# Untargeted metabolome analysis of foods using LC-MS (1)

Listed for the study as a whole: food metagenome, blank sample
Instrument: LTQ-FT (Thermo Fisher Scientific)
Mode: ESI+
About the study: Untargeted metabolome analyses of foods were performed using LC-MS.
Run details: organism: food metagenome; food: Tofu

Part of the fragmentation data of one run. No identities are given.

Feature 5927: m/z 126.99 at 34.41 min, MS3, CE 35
mz 98.991 intensity 100

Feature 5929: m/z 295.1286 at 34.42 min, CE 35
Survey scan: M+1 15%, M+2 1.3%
mz 120.031 intensity 14
mz 166.014 intensity 100
mz 278.187 intensity 8

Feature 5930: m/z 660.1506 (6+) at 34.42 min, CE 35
mz 629.995 intensity 39
mz 635.691 intensity 30
mz 638.784 intensity 28
mz 641.736 intensity 30
mz 695.718 intensity 53
mz 713.975 intensity 51
mz 735.719 intensity 50
mz 739.263 intensity 94
mz 742.800 intensity 34
mz 743.660 intensity 45
mz 754.993 intensity 27
mz 758.756 intensity 27
mz 766.513 intensity 62
mz 819.206 intensity 52
mz 1935.504 intensity 100
mz 1979.776 intensity 29
mz 1993.201 intensity 39
mz 1997.591 intensity 38

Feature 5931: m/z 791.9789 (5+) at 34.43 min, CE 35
mz 695.582 intensity 64
mz 752.130 intensity 28
mz 765.776 intensity 31
mz 766.553 intensity 22
mz 769.331 intensity 100
mz 770.003 intensity 28
mz 779.969 intensity 23
mz 781.975 intensity 24
mz 819.305 intensity 30
mz 856.781 intensity 38
mz 891.710 intensity 36
mz 923.682 intensity 30
mz 924.432 intensity 22
mz 943.519 intensity 24
mz 958.169 intensity 22
mz 1932.726 intensity 27
mz 1972.249 intensity 65
mz 1998.540 intensity 31

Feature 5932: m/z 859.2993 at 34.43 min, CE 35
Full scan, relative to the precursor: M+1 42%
mz 433.096 intensity 100
mz 564.525 intensity 24
mz 565.188 intensity 74
mz 620.491 intensity 20
mz 708.143 intensity 18
mz 744.583 intensity 23
mz 750.241 intensity 20
mz 750.932 intensity 17
mz 756.876 intensity 19
mz 787.662 intensity 33
mz 801.598 intensity 21
mz 805.973 intensity 21
mz 810.487 intensity 29
mz 836.384 intensity 19
mz 837.364 intensity 31
mz 841.791 intensity 19
mz 842.624 intensity 33
mz 843.360 intensity 21

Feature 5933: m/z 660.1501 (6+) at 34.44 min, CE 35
mz 501.628 intensity 29
mz 630.235 intensity 39
mz 635.889 intensity 29
mz 638.725 intensity 24
mz 641.500 intensity 35
mz 695.747 intensity 35
mz 718.768 intensity 26
mz 735.363 intensity 29
mz 736.268 intensity 38
mz 739.292 intensity 100
mz 742.713 intensity 39
mz 743.637 intensity 31
mz 758.533 intensity 30
mz 766.163 intensity 43
mz 819.012 intensity 38
mz 887.133 intensity 24
mz 1967.243 intensity 25
mz 1999.759 intensity 66

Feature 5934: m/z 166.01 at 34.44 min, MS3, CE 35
mz 119.963 intensity 100
mz 148.925 intensity 10

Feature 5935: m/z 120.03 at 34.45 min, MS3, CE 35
mz 92.968 intensity 60
mz 103.071 intensity 100

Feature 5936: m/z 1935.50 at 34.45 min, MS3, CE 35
mz 1803.078 intensity 7
mz 1803.991 intensity 13
mz 1813.268 intensity 47
mz 1822.353 intensity 100
mz 1859.976 intensity 11
mz 1866.102 intensity 9
mz 1894.372 intensity 22
mz 1907.124 intensity 20
mz 1909.196 intensity 59
mz 1909.883 intensity 24
mz 1916.180 intensity 9
mz 1919.053 intensity 56
mz 1920.999 intensity 28
mz 1927.258 intensity 13
mz 1927.937 intensity 20
mz 1930.024 intensity 22
mz 1930.667 intensity 45
mz 1933.710 intensity 9

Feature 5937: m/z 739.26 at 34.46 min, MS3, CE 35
mz 547.820 intensity 46
mz 610.395 intensity 26
mz 638.413 intensity 48
mz 648.847 intensity 15
mz 683.363 intensity 22
mz 688.261 intensity 31
mz 695.799 intensity 59
mz 696.740 intensity 17
mz 698.718 intensity 49
mz 710.246 intensity 55
mz 710.955 intensity 44
mz 713.444 intensity 100
mz 716.150 intensity 65
mz 719.014 intensity 16
mz 720.862 intensity 21
mz 721.664 intensity 23
mz 725.306 intensity 37
mz 731.924 intensity 33

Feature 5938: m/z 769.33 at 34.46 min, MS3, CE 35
mz 428.403 intensity 20
mz 509.095 intensity 35
mz 546.468 intensity 39
mz 572.621 intensity 47
mz 597.520 intensity 25
mz 637.923 intensity 34
mz 638.619 intensity 48
mz 661.362 intensity 23
mz 686.039 intensity 21
mz 709.276 intensity 31
mz 728.848 intensity 22
mz 735.545 intensity 70
mz 737.876 intensity 19
mz 743.077 intensity 36
mz 743.683 intensity 100
mz 747.187 intensity 69
mz 759.143 intensity 52
mz 760.676 intensity 35

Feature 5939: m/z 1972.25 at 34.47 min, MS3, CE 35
mz 1834.889 intensity 12
mz 1838.589 intensity 11
mz 1854.192 intensity 64
mz 1856.249 intensity 10
mz 1859.199 intensity 6
mz 1888.059 intensity 21
mz 1893.638 intensity 8
mz 1895.985 intensity 19
mz 1905.218 intensity 53
mz 1908.411 intensity 6
mz 1917.168 intensity 19
mz 1920.703 intensity 100
mz 1943.854 intensity 36
mz 1944.485 intensity 40
mz 1949.293 intensity 17
mz 1959.069 intensity 16
mz 1962.337 intensity 38
mz 1963.087 intensity 7

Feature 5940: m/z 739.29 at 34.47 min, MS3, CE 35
mz 240.108 intensity 13
mz 345.333 intensity 24
mz 436.203 intensity 31
mz 636.674 intensity 51
mz 654.033 intensity 30
mz 657.262 intensity 15
mz 662.071 intensity 100
mz 678.384 intensity 20
mz 687.080 intensity 34
mz 690.626 intensity 51
mz 694.880 intensity 23
mz 695.866 intensity 56
mz 697.456 intensity 38
mz 698.059 intensity 67
mz 715.655 intensity 27
mz 716.645 intensity 48
mz 724.440 intensity 50
mz 730.382 intensity 81

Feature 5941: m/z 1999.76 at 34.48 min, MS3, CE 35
mz 1837.166 intensity 14
mz 1924.406 intensity 36
mz 1925.018 intensity 14
mz 1937.161 intensity 12
mz 1937.946 intensity 22
mz 1943.792 intensity 26
mz 1950.322 intensity 11
mz 1960.431 intensity 16
mz 1961.428 intensity 13
mz 1966.015 intensity 14
mz 1967.629 intensity 21
mz 1971.670 intensity 100
mz 1980.927 intensity 61
mz 1983.264 intensity 22
mz 1986.182 intensity 13
mz 1988.750 intensity 25
mz 1992.602 intensity 51
mz 1995.966 intensity 33

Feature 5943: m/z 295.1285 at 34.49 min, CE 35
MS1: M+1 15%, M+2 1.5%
mz 119.968 intensity 14
mz 166.014 intensity 100
mz 278.173 intensity 9

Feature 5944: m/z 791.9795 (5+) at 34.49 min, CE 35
mz 695.559 intensity 95
mz 696.677 intensity 22
mz 752.305 intensity 36
mz 762.837 intensity 48
mz 766.064 intensity 37
mz 769.383 intensity 100
mz 780.213 intensity 22
mz 781.768 intensity 22
mz 783.484 intensity 22
mz 819.130 intensity 34
mz 831.924 intensity 26
mz 847.695 intensity 27
mz 857.093 intensity 26
mz 891.654 intensity 33
mz 923.560 intensity 22
mz 924.247 intensity 23
mz 929.365 intensity 23
mz 1949.454 intensity 25

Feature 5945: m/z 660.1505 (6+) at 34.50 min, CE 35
mz 501.734 intensity 17
mz 630.058 intensity 19
mz 635.868 intensity 16
mz 638.588 intensity 34
mz 641.508 intensity 33
mz 695.661 intensity 46
mz 713.703 intensity 16
mz 717.441 intensity 13
mz 735.447 intensity 13
mz 736.251 intensity 15
mz 739.441 intensity 100
mz 742.895 intensity 28
mz 743.753 intensity 16
mz 755.055 intensity 13
mz 758.377 intensity 21
mz 762.930 intensity 15
mz 766.509 intensity 27
mz 819.006 intensity 23

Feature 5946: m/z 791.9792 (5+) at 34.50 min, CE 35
mz 695.577 intensity 88
mz 752.225 intensity 41
mz 763.062 intensity 25
mz 765.941 intensity 100
mz 769.110 intensity 40
mz 769.719 intensity 77
mz 780.161 intensity 27
mz 781.997 intensity 35
mz 819.080 intensity 30
mz 831.758 intensity 32
mz 847.386 intensity 42
mz 891.859 intensity 31
mz 895.986 intensity 46
mz 919.389 intensity 51
mz 923.706 intensity 37
mz 928.114 intensity 25
mz 947.749 intensity 24
mz 1982.179 intensity 37

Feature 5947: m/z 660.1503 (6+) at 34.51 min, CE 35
mz 501.753 intensity 42
mz 630.109 intensity 31
mz 635.756 intensity 27
mz 638.411 intensity 50
mz 641.498 intensity 40
mz 650.256 intensity 29
mz 695.674 intensity 59
mz 710.262 intensity 24
mz 713.381 intensity 28
mz 717.199 intensity 36
mz 735.881 intensity 30
mz 739.385 intensity 100
mz 742.941 intensity 51
mz 754.943 intensity 26
mz 758.211 intensity 38
mz 766.471 intensity 47
mz 819.219 intensity 34
mz 1936.602 intensity 27

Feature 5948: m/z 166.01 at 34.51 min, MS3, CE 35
mz 119.962 intensity 100
mz 148.956 intensity 10

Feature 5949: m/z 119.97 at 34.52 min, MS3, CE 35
mz 93.246 intensity 100
mz 102.799 intensity 47

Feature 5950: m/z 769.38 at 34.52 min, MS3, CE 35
mz 342.277 intensity 12
mz 444.513 intensity 18
mz 507.903 intensity 11
mz 573.079 intensity 26
mz 613.474 intensity 10
mz 638.327 intensity 89
mz 639.513 intensity 17
mz 694.719 intensity 31
mz 698.049 intensity 18
mz 699.655 intensity 26
mz 741.216 intensity 100
mz 743.091 intensity 100
mz 746.226 intensity 75
mz 747.023 intensity 8
mz 752.061 intensity 26
mz 755.119 intensity 45
mz 759.670 intensity 13
mz 760.818 intensity 91

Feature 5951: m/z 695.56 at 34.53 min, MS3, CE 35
mz 442.233 intensity 9
mz 467.066 intensity 10
mz 499.545 intensity 9
mz 531.319 intensity 6
mz 565.655 intensity 40
mz 589.170 intensity 7
mz 608.246 intensity 15
mz 616.504 intensity 6
mz 620.589 intensity 23
mz 629.593 intensity 32
mz 638.077 intensity 100
mz 639.010 intensity 9
mz 665.425 intensity 15
mz 666.063 intensity 6
mz 686.632 intensity 46
mz 687.301 intensity 7

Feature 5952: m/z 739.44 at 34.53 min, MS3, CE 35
mz 452.294 intensity 17
mz 464.158 intensity 9
mz 502.130 intensity 16
mz 640.638 intensity 20
mz 681.322 intensity 13
mz 687.084 intensity 16
mz 695.544 intensity 36
mz 696.501 intensity 9
mz 697.172 intensity 17
mz 698.575 intensity 30
mz 709.885 intensity 16
mz 712.292 intensity 19
mz 713.695 intensity 28
mz 715.525 intensity 16
mz 716.757 intensity 100
mz 722.245 intensity 17
mz 724.943 intensity 18
mz 727.503 intensity 34

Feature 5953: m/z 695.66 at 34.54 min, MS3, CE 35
mz 335.180 intensity 11
mz 444.870 intensity 12
mz 484.358 intensity 5
mz 565.863 intensity 24
mz 573.594 intensity 5
mz 576.631 intensity 12
mz 613.196 intensity 7
mz 614.559 intensity 7
mz 628.989 intensity 4
mz 637.948 intensity 100
mz 638.689 intensity 35
mz 666.042 intensity 7
mz 666.752 intensity 6
mz 678.500 intensity 10
mz 686.509 intensity 27
mz 687.268 intensity 12

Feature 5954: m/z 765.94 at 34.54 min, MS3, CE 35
mz 377.119 intensity 16
mz 444.064 intensity 8
mz 498.912 intensity 15
mz 516.245 intensity 45
mz 557.708 intensity 18
mz 562.727 intensity 7
mz 622.029 intensity 27
mz 629.187 intensity 23
mz 638.425 intensity 22
mz 717.467 intensity 93
mz 734.192 intensity 63
mz 735.147 intensity 37
mz 740.087 intensity 88
mz 743.056 intensity 86
mz 749.776 intensity 7
mz 753.889 intensity 100

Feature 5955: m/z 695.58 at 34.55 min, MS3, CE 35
mz 499.995 intensity 7
mz 536.474 intensity 5
mz 557.082 intensity 13
mz 611.461 intensity 8
mz 620.499 intensity 3
mz 629.153 intensity 39
mz 638.077 intensity 100
mz 638.828 intensity 15
mz 656.865 intensity 4
mz 672.579 intensity 5
mz 674.991 intensity 6
mz 677.459 intensity 3
mz 678.583 intensity 13
mz 686.517 intensity 12
mz 687.125 intensity 6
mz 687.747 intensity 15

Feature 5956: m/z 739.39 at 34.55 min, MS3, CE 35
mz 484.630 intensity 9
mz 509.835 intensity 22
mz 511.182 intensity 41
mz 526.812 intensity 16
mz 565.680 intensity 51
mz 579.509 intensity 27
mz 630.285 intensity 8
mz 652.394 intensity 8
mz 678.491 intensity 18
mz 694.533 intensity 9
mz 695.235 intensity 34
mz 696.604 intensity 18
mz 702.156 intensity 27
mz 709.656 intensity 100
mz 713.477 intensity 71
mz 716.143 intensity 79
mz 721.732 intensity 6
mz 722.382 intensity 27

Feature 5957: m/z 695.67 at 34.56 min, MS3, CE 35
mz 390.261 intensity 4
mz 499.333 intensity 8
mz 504.461 intensity 6
mz 536.098 intensity 12
mz 556.763 intensity 6
mz 564.469 intensity 4
mz 565.885 intensity 25
mz 610.623 intensity 12
mz 616.020 intensity 10
mz 629.792 intensity 27
mz 637.488 intensity 5
mz 638.188 intensity 100
mz 639.076 intensity 11
mz 650.381 intensity 8
mz 656.971 intensity 11
mz 677.689 intensity 5
mz 686.815 intensity 92
mz 687.543 intensity 26

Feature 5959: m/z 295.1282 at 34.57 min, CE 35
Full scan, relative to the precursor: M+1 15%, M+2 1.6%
mz 119.998 intensity 13
mz 121.023 intensity 3
mz 165.993 intensity 100
mz 167.007 intensity 29
mz 278.134 intensity 11
mz 279.219 intensity 4

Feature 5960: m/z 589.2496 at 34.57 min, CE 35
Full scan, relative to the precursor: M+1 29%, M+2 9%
mz 232.250 intensity 3
mz 295.159 intensity 100
mz 497.671 intensity 6
mz 553.520 intensity 5
mz 567.550 intensity 7
mz 569.690 intensity 6
mz 580.529 intensity 4

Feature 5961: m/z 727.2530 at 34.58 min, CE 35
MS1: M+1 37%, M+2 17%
mz 295.152 intensity 100
mz 433.130 intensity 38
mz 610.564 intensity 4
mz 671.379 intensity 3
mz 684.711 intensity 6
mz 691.460 intensity 5
mz 694.102 intensity 16
mz 697.774 intensity 5
mz 704.243 intensity 8
mz 705.024 intensity 3
mz 705.695 intensity 4
mz 706.931 intensity 5
mz 714.118 intensity 8
mz 714.851 intensity 6
mz 717.570 intensity 7

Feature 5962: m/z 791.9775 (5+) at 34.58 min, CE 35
mz 695.677 intensity 78
mz 696.607 intensity 16
mz 743.248 intensity 20
mz 752.242 intensity 30
mz 763.615 intensity 18
mz 766.121 intensity 68
mz 769.438 intensity 100
mz 783.307 intensity 23
mz 819.107 intensity 31
mz 856.821 intensity 20
mz 887.141 intensity 19
mz 891.234 intensity 21
mz 891.993 intensity 27
mz 919.350 intensity 28
mz 923.782 intensity 45
mz 943.119 intensity 17
mz 957.847 intensity 27
mz 1975.320 intensity 24

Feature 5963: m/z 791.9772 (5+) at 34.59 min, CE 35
mz 695.659 intensity 53
mz 752.101 intensity 30
mz 766.017 intensity 54
mz 769.508 intensity 100
mz 782.238 intensity 26
mz 819.036 intensity 23
mz 831.800 intensity 23
mz 862.851 intensity 27
mz 892.023 intensity 46
mz 896.046 intensity 22
mz 919.492 intensity 30
mz 923.923 intensity 44
mz 930.036 intensity 25
mz 957.718 intensity 23
mz 1862.357 intensity 24
mz 1957.554 intensity 43
mz 1958.550 intensity 35
mz 1994.670 intensity 32

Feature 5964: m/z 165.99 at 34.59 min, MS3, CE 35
mz 119.963 intensity 100
mz 148.981 intensity 11

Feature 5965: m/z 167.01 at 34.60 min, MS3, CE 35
mz 120.089 intensity 20
mz 120.969 intensity 100
mz 149.970 intensity 15

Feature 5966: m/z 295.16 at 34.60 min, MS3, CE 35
mz 119.995 intensity 14
mz 131.011 intensity 3
mz 166.016 intensity 100
mz 277.081 intensity 8
mz 278.235 intensity 10

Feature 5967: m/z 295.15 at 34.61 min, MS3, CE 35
mz 119.976 intensity 21
mz 166.005 intensity 100
mz 249.043 intensity 3
mz 278.187 intensity 7

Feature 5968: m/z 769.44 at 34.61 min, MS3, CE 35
mz 267.151 intensity 11
mz 277.993 intensity 40
mz 408.418 intensity 9
mz 572.559 intensity 25
mz 635.468 intensity 7
mz 638.010 intensity 33
mz 643.875 intensity 36
mz 695.329 intensity 11
mz 698.729 intensity 9
mz 716.848 intensity 24
mz 720.251 intensity 42
mz 739.946 intensity 100
mz 743.016 intensity 46
mz 744.654 intensity 36
mz 745.591 intensity 7
mz 746.261 intensity 14
mz 747.826 intensity 33
mz 763.515 intensity 10

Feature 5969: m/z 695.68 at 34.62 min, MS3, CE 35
mz 535.884 intensity 9
mz 550.380 intensity 6
mz 556.850 intensity 17
mz 565.451 intensity 31
mz 566.058 intensity 16
mz 580.105 intensity 15
mz 590.827 intensity 6
mz 620.958 intensity 11
mz 628.914 intensity 43
mz 629.519 intensity 22
mz 630.534 intensity 6
mz 637.942 intensity 100
mz 638.662 intensity 22
mz 647.786 intensity 9
mz 665.512 intensity 12
mz 677.819 intensity 18
mz 686.714 intensity 75
mz 687.382 intensity 6

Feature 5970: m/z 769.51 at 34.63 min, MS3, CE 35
mz 242.155 intensity 5
mz 572.942 intensity 30
mz 622.091 intensity 9
mz 634.575 intensity 8
mz 638.903 intensity 21
mz 719.831 intensity 30
mz 732.288 intensity 16
mz 743.925 intensity 100
mz 745.964 intensity 21
mz 759.580 intensity 42

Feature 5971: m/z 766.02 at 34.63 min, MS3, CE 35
mz 477.347 intensity 4
mz 519.115 intensity 7
mz 628.868 intensity 41
mz 646.737 intensity 4
mz 695.729 intensity 23
mz 744.413 intensity 100
mz 754.683 intensity 30

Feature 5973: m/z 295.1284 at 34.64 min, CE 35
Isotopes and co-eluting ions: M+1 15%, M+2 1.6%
mz 119.984 intensity 12
mz 121.034 intensity 4
mz 166.014 intensity 100
mz 167.066 intensity 41
mz 278.111 intensity 7
mz 279.158 intensity 6

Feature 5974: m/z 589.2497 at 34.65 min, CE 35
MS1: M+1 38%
mz 278.194 intensity 5
mz 295.114 intensity 100
mz 461.171 intensity 3
mz 462.163 intensity 9
mz 577.338 intensity 5
mz 581.033 intensity 4

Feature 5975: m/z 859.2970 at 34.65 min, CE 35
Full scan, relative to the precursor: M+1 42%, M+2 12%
mz 294.990 intensity 21
mz 433.046 intensity 89
mz 564.903 intensity 100
mz 620.737 intensity 33
mz 750.792 intensity 41
mz 756.535 intensity 21
mz 787.316 intensity 26
mz 793.706 intensity 53
mz 804.584 intensity 55
mz 805.506 intensity 58
mz 810.783 intensity 37
mz 819.023 intensity 22
mz 836.398 intensity 26
mz 837.680 intensity 18
mz 842.724 intensity 48
mz 846.658 intensity 25
mz 847.877 intensity 30
mz 849.592 intensity 25

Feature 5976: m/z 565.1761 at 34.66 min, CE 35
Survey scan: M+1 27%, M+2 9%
mz 433.098 intensity 100

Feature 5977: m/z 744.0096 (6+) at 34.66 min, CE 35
mz 698.061 intensity 3
mz 700.886 intensity 20
mz 717.698 intensity 3
mz 722.281 intensity 7
mz 788.822 intensity 9
mz 840.750 intensity 30
mz 857.730 intensity 3
mz 860.930 intensity 3
mz 862.986 intensity 5
mz 866.565 intensity 100

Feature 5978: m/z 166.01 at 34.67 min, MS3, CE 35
mz 119.956 intensity 100
mz 148.968 intensity 8

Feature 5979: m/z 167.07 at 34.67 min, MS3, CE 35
mz 120.100 intensity 16
mz 120.936 intensity 100
mz 149.886 intensity 11

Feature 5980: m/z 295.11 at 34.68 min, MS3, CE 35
mz 120.018 intensity 10
mz 166.035 intensity 100
mz 278.173 intensity 5

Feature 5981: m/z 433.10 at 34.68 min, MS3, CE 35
mz 126.937 intensity 100
mz 144.908 intensity 10
mz 162.924 intensity 14
mz 169.134 intensity 5
mz 270.874 intensity 6
mz 289.061 intensity 25
mz 306.616 intensity 11
mz 397.111 intensity 7
mz 415.175 intensity 9

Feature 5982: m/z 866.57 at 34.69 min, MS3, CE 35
mz 750.481 intensity 5
mz 786.269 intensity 5
mz 788.823 intensity 17
mz 807.734 intensity 5
mz 809.816 intensity 7
mz 813.037 intensity 7
mz 815.581 intensity 5
mz 819.110 intensity 14
mz 822.076 intensity 7
mz 835.272 intensity 5
mz 837.016 intensity 24
mz 839.892 intensity 6
mz 840.797 intensity 100
mz 846.274 intensity 6
mz 853.917 intensity 10
mz 855.380 intensity 6
mz 856.342 intensity 9
mz 857.433 intensity 7

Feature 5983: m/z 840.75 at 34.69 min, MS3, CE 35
mz 505.380 intensity 21
mz 627.872 intensity 28
mz 687.041 intensity 17
mz 736.882 intensity 18
mz 757.095 intensity 21
mz 763.662 intensity 23
mz 769.730 intensity 60
mz 775.362 intensity 27
mz 783.156 intensity 38
mz 788.577 intensity 74
mz 789.202 intensity 81
mz 804.511 intensity 21
mz 806.485 intensity 44
mz 808.291 intensity 18
mz 815.976 intensity 100
mz 816.927 intensity 45
mz 818.049 intensity 20
mz 825.522 intensity 24

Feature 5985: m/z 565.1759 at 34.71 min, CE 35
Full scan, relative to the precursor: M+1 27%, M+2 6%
mz 433.161 intensity 100

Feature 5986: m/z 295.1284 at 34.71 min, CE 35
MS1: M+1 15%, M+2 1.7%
mz 120.012 intensity 12
mz 120.984 intensity 4
mz 166.026 intensity 100
mz 167.076 intensity 37
mz 278.126 intensity 10
mz 279.099 intensity 5

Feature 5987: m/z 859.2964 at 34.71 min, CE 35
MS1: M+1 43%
mz 295.147 intensity 15
mz 433.161 intensity 100
mz 565.038 intensity 98
mz 621.094 intensity 7
mz 744.359 intensity 9
mz 750.611 intensity 8
mz 756.865 intensity 17
mz 787.594 intensity 7
mz 795.500 intensity 16
mz 805.453 intensity 22
mz 806.200 intensity 8
mz 817.385 intensity 21
mz 822.706 intensity 7
mz 829.711 intensity 7
mz 830.450 intensity 7
mz 833.998 intensity 7
mz 842.686 intensity 22
mz 849.805 intensity 10

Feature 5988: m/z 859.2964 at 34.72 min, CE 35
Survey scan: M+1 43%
mz 295.138 intensity 26
mz 433.120 intensity 100
mz 434.126 intensity 11
mz 556.002 intensity 12
mz 564.899 intensity 72
mz 566.093 intensity 15
mz 742.084 intensity 9
mz 751.386 intensity 20
mz 795.193 intensity 9
mz 802.355 intensity 20
mz 806.230 intensity 11
mz 833.732 intensity 9
mz 843.198 intensity 45
mz 846.011 intensity 36
mz 847.425 intensity 13
mz 848.495 intensity 38
mz 851.061 intensity 11
mz 852.445 intensity 11

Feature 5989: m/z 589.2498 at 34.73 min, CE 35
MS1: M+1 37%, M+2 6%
mz 295.170 intensity 100
mz 400.242 intensity 4
mz 439.176 intensity 7
mz 444.229 intensity 5
mz 445.182 intensity 5
mz 456.463 intensity 12
mz 457.064 intensity 16
mz 461.305 intensity 17
mz 462.243 intensity 29
mz 463.277 intensity 15
mz 526.240 intensity 8
mz 527.253 intensity 3
mz 529.320 intensity 5
mz 553.085 intensity 5
mz 570.186 intensity 6
mz 571.063 intensity 10
mz 572.278 intensity 4
mz 579.423 intensity 13

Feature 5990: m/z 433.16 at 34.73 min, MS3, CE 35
mz 127.010 intensity 100
mz 144.881 intensity 7
mz 162.885 intensity 14
mz 270.879 intensity 13
mz 281.880 intensity 6
mz 288.795 intensity 23
mz 307.035 intensity 22
mz 415.344 intensity 6

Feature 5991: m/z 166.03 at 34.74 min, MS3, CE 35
mz 119.926 intensity 100
mz 148.908 intensity 9

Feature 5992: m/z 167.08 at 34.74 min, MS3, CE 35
mz 120.036 intensity 15
mz 120.951 intensity 100
mz 149.948 intensity 12

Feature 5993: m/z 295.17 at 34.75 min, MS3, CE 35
mz 119.709 intensity 9
mz 166.040 intensity 100
mz 278.173 intensity 67

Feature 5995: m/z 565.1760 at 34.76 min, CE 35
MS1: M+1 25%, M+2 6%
mz 433.144 intensity 100

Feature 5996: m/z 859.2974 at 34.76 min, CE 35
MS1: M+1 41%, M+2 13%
mz 433.214 intensity 70
mz 564.721 intensity 31
mz 566.258 intensity 40
mz 711.078 intensity 34
mz 724.535 intensity 50
mz 755.774 intensity 33
mz 763.549 intensity 29
mz 777.516 intensity 50
mz 788.617 intensity 53
mz 806.566 intensity 56
mz 811.978 intensity 70
mz 827.237 intensity 53
mz 834.197 intensity 47
mz 838.589 intensity 43
mz 840.322 intensity 62
mz 841.329 intensity 72
mz 848.414 intensity 100
mz 849.517 intensity 51

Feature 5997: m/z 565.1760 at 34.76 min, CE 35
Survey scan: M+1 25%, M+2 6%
mz 433.074 intensity 100
mz 434.096 intensity 21

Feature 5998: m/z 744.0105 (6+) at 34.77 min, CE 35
mz 700.750 intensity 21
mz 722.314 intensity 8
mz 788.793 intensity 13
mz 840.751 intensity 38
mz 863.071 intensity 7
mz 866.550 intensity 100
mz 1930.008 intensity 4
mz 1977.417 intensity 3
mz 1996.110 intensity 7

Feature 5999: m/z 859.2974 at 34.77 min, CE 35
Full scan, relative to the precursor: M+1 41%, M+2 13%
mz 295.076 intensity 34
mz 427.660 intensity 41
mz 434.180 intensity 54
mz 435.316 intensity 35
mz 566.022 intensity 61
mz 567.174 intensity 39
mz 746.205 intensity 37
mz 747.516 intensity 34
mz 749.353 intensity 35
mz 783.299 intensity 82
mz 788.891 intensity 100
mz 802.901 intensity 43
mz 806.880 intensity 25
mz 834.852 intensity 24
mz 842.568 intensity 57
mz 844.074 intensity 53
mz 846.903 intensity 78
mz 850.401 intensity 30

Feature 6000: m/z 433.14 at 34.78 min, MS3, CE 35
mz 127.005 intensity 100
mz 144.816 intensity 4
mz 162.859 intensity 14
mz 271.123 intensity 13
mz 289.019 intensity 25
mz 306.952 intensity 21
mz 397.157 intensity 4
mz 415.290 intensity 3

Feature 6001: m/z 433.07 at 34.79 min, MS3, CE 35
mz 126.890 intensity 100
mz 144.961 intensity 7
mz 162.853 intensity 17
mz 169.231 intensity 5
mz 191.084 intensity 5
mz 270.810 intensity 18
mz 288.784 intensity 33
mz 306.636 intensity 9
mz 307.304 intensity 9
mz 397.263 intensity 4
mz 415.078 intensity 7

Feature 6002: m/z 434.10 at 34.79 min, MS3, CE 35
mz 126.964 intensity 100

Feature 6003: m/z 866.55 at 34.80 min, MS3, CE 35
mz 769.603 intensity 6
mz 788.830 intensity 20
mz 807.860 intensity 7
mz 809.596 intensity 9
mz 810.930 intensity 9
mz 815.735 intensity 8
mz 819.102 intensity 15
mz 833.992 intensity 6
mz 837.185 intensity 28
mz 840.759 intensity 100
mz 841.731 intensity 6
mz 842.642 intensity 5
mz 844.087 intensity 7
mz 847.234 intensity 12
mz 848.346 intensity 7
mz 850.659 intensity 5
mz 854.151 intensity 6
mz 857.133 intensity 5

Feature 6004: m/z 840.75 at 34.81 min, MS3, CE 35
mz 377.360 intensity 22
mz 686.255 intensity 15
mz 703.660 intensity 15
mz 728.642 intensity 27
mz 747.145 intensity 25
mz 769.434 intensity 33
mz 781.473 intensity 24
mz 785.249 intensity 24
mz 788.782 intensity 100
mz 790.807 intensity 19
mz 812.787 intensity 27
mz 813.542 intensity 30
mz 814.972 intensity 76
mz 816.057 intensity 68
mz 818.736 intensity 42
mz 823.223 intensity 22
mz 827.684 intensity 54
mz 828.581 intensity 16

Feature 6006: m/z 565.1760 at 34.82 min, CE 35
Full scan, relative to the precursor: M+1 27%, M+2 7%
mz 433.050 intensity 100
mz 434.142 intensity 10

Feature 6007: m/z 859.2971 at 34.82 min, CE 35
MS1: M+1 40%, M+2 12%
mz 433.120 intensity 52
mz 433.926 intensity 18
mz 513.444 intensity 21
mz 527.504 intensity 14
mz 565.017 intensity 100
mz 566.051 intensity 29
mz 725.595 intensity 22
mz 760.143 intensity 17
mz 782.983 intensity 28
mz 788.571 intensity 18
mz 797.532 intensity 40
mz 819.329 intensity 49
mz 829.233 intensity 15
mz 830.251 intensity 22
mz 837.043 intensity 46
mz 838.243 intensity 29
mz 844.103 intensity 36
mz 847.535 intensity 44
